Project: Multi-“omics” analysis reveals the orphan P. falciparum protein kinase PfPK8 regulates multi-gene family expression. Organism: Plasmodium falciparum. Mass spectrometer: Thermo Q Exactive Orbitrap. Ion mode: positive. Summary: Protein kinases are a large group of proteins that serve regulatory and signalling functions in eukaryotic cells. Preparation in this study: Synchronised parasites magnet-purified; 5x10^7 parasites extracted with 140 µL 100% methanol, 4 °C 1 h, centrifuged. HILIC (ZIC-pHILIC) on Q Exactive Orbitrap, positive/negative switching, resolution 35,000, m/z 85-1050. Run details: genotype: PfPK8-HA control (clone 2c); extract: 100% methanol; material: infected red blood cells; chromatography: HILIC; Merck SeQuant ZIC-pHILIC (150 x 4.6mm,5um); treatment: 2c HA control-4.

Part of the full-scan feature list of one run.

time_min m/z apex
14.99 352.124 3.6e5
15.01 519.113 1.1e6
15.01 177.100 4.8e5
15.01 169.058 3.6e5
15.01 146.092 2.4e5
15.01 192.138 2.2e5
15.01 313.249 2.1e5
15.01 276.195 2.1e5
15.01 291.499 2.0e5
15.01 587.278 1.2e5
15.01 123.040 1.1e5
15.01 97.028 1.1e5
15.03 235.689 2.7e5
15.03 358.165 1.9e5
15.03 285.035 1.8e5
15.03 347.249 1.7e5
15.04 276.119 5.7e5
15.04 214.062 3.9e5
15.04 518.130 3.4e5
15.04 224.128 2.7e5
15.04 100.112 2.6e5
15.04 353.193 2.3e5
15.04 348.757 2.2e5
15.04 358.030 2.1e5
15.04 213.159 1.8e5
15.06 614.138 4.0e5
15.06 124.039 2.2e5
15.06 358.233 1.6e5
15.07 377.167 7.9e5
15.07 147.057 4.5e5
15.07 216.159 2.7e5
15.07 629.325 2.3e5
15.07 130.086 1.9e5
15.07 395.105 1.8e5
15.07 495.125 1.7e5
15.07 213.178 1.7e5
15.07 302.565 1.6e5
15.09 444.174 5.3e5
15.09 323.145 4.4e5
15.09 213.048 3.7e5
